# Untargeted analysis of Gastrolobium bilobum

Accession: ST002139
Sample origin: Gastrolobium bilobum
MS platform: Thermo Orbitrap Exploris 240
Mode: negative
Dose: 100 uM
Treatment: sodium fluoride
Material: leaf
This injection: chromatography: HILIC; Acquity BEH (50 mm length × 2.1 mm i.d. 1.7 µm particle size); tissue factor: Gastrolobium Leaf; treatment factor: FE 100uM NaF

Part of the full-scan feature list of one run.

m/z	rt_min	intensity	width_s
218.964	1.99	9.2e4	1
259.925	1.99	7.8e4	1
343.969	1.99	7.3e4	1
171.030	1.99	7.1e4	3
142.982	1.99	6.8e4	2
238.932	1.99	5.9e4	3
260.926	1.99	5.6e4	1
139.043	1.99	5.2e4	2
269.070	1.99	9.8e4	1
233.971	1.99	7.2e4	1
57.976	1.99	5.8e4	6
175.061	1.99	5.6e4	2
197.963	1.99	1.4e5	3
227.055	1.99	7.4e4	4
230.998	1.99	6.4e4	3
258.916	1.99	1.5e5	4
364.155	2.00	1.2e5	1
307.067	2.00	2.7e5	1
182.978	2.00	7.9e4	5
227.060	2.00	6.4e4	2
184.993	2.00	6.8e4	2
157.872	2.00	5.8e4	1
136.863	2.01	3.0e5	2
138.860	2.01	6.1e4	3
134.865	2.01	6.4e5	2
509.025	2.01	9.4e4	1
446.980	2.01	7.4e4	1
378.993	2.01	1.5e5	1
327.996	2.01	1.3e5	1
309.083	2.01	9.2e4	3
465.084	2.01	6.7e4	1
300.977	2.01	6.4e4	1
353.070	2.02	4.8e5	1
275.054	2.02	4.5e5	1
319.080	2.02	4.2e5	1
389.130	2.02	3.4e5	1
118.051	2.02	3.4e5	1
433.156	2.02	2.9e5	1
285.083	2.02	2.4e5	1
146.939	2.02	1.6e5	7
493.178	2.02	9.0e4	1
447.093	2.02	8.8e4	1
403.067	2.02	7.6e4	1
345.104	2.02	1.9e5	1
174.077	2.02	1.0e5	1
419.141	2.02	1.0e5	1
403.146	2.02	7.7e4	1
447.172	2.02	7.5e4	1
221.067	2.02	5.4e4	1
173.009	2.02	1.1e5	1
449.151	2.02	1.0e5	1
327.130	2.02	6.0e5	1
105.019	2.02	4.0e5	3
441.123	2.02	3.4e5	1
302.047	2.02	1.8e5	1
310.078	2.02	1.5e5	1
431.141	2.02	8.5e4	1
202.073	2.02	6.3e4	1
463.167	2.02	6.2e4	1
173.093	2.02	5.3e4	1
446.188	2.03	6.0e5	1
258.979	2.03	5.2e5	1
390.125	2.03	3.3e5	1
363.106	2.03	2.2e5	1
390.001	2.03	1.3e5	1
304.984	2.03	1.1e5	1
246.060	2.03	1.0e5	1
477.183	2.03	9.9e4	1
365.103	2.03	9.4e4	1
217.976	2.03	8.9e4	1
372.021	2.03	7.9e4	1
292.068	2.03	7.6e4	1
337.034	2.03	7.0e4	1
215.949	2.03	6.4e4	1
312.130	2.03	5.9e4	1
203.937	2.03	5.8e4	2
292.016	2.03	5.7e4	1
203.029	2.03	6.0e5	1
254.026	2.03	4.0e5	1
304.034	2.03	3.2e5	1
322.013	2.03	1.9e5	1
263.981	2.03	6.5e4	1
353.951	2.03	5.2e4	1
371.120	2.03	1.8e5	1
388.146	2.03	1.2e5	1
332.096	2.03	1.1e5	1
290.086	2.03	1.0e5	1
475.166	2.03	6.7e4	1
350.107	2.03	6.5e4	1
331.969	2.03	6.0e4	1
388.110	2.03	5.3e4	1
269.088	2.03	3.3e5	1
155.874	2.03	6.0e4	4
68.996	2.04	1.3e5	1
332.084	2.04	8.1e4	1
385.136	2.04	6.6e4	1
305.064	2.04	6.3e4	1
461.151	2.04	5.6e4	1
294.044	2.04	8.6e4	3
89.024	2.04	5.7e5	1
217.083	2.04	4.0e5	1
239.066	2.04	1.1e5	1
271.068	2.04	7.6e4	1
307.052	2.04	7.0e4	1
434.010	2.04	6.6e4	1
250.018	2.04	5.4e4	2
366.022	2.05	1.5e5	1
264.034	2.05	5.3e4	2
68.996	2.05	1.1e5	1
412.028	2.05	7.9e4	1
367.907	2.05	2.2e5	7
146.966	2.05	2.1e5	2
295.103	2.05	5.7e4	1
220.008	2.05	5.2e4	2
259.044	2.05	5.8e5	2
394.891	2.05	1.3e5	2
191.045	2.05	5.2e4	1
276.034	2.06	5.4e5	2
327.031	2.06	1.4e5	1
225.062	2.06	9.0e4	1
376.110	2.06	5.7e4	1
321.083	2.06	1.0e5	1
203.104	2.06	9.3e4	1
410.062	2.06	9.2e4	1
299.919	2.07	5.1e5	4
342.074	2.07	3.0e5	1
226.996	2.07	1.3e5	4
175.942	2.07	6.0e4	4
249.942	2.07	1.1e5	1
227.060	2.07	6.8e4	1
233.930	2.07	3.5e5	1
550.025	2.07	1.9e5	1
390.870	2.07	1.7e5	1
231.916	2.07	1.2e5	1
254.015	2.07	1.0e5	4
185.947	2.07	8.6e4	1
143.952	2.07	8.1e4	1
475.131	2.07	6.4e4	1
409.121	2.07	5.2e4	1
642.035	2.07	1.4e5	1
400.092	2.07	1.3e5	1
305.013	2.07	1.2e5	4
59.242	2.07	8.7e4	1
142.945	2.07	5.7e4	2
157.931	2.07	5.2e4	1
477.146	2.08	5.1e5	1
521.172	2.08	4.9e5	1
447.136	2.08	4.8e5	1
407.115	2.08	2.5e5	1
458.111	2.08	2.0e5	1
50.567	2.08	1.3e5	1
441.034	2.08	1.1e5	1
459.115	2.08	9.7e4	1
393.134	2.08	8.1e4	1
450.146	2.08	6.9e4	1
510.167	2.08	6.8e4	1
729.231	2.08	6.8e4	1
475.167	2.08	6.5e4	2
505.099	2.08	3.3e5	1
683.226	2.08	1.9e5	1
482.037	2.08	1.4e5	1
408.118	2.08	1.3e5	1
344.119	2.08	1.1e5	1
415.109	2.08	6.9e4	1
509.021	2.08	6.4e4	1
355.125	2.08	3.0e5	1
431.141	2.08	1.4e5	1
481.160	2.08	6.5e4	1
429.125	2.08	5.2e4	1
523.089	2.08	2.0e5	2
565.198	2.08	1.1e5	1
519.114	2.08	8.1e4	1
469.117	2.09	5.8e5	1
547.188	2.09	5.0e5	1
391.102	2.09	1.7e5	1
461.151	2.09	1.2e5	1
393.098	2.09	5.6e4	1
160.062	2.09	1.4e5	1
384.935	2.09	5.4e4	1
248.960	2.09	1.7e5	1
316.948	2.09	1.2e5	1
367.907	2.09	1.2e5	2
327.031	2.09	1.2e5	2
180.973	2.09	1.2e5	1
326.903	2.09	9.5e4	1
234.023	2.09	7.5e4	1
276.034	2.10	6.3e5	2
376.110	2.10	6.2e5	1
427.107	2.10	5.9e5	1
89.024	2.10	5.4e5	9
259.044	2.10	4.7e5	1
132.868	2.10	4.3e5	3
349.091	2.10	2.8e5	1
134.865	2.10	2.6e5	3
463.167	2.10	1.3e5	1
146.966	2.10	1.1e5	2
258.916	2.10	1.0e5	1
277.054	2.10	9.0e4	1
477.104	2.10	7.5e4	1
129.976	2.10	5.2e4	1
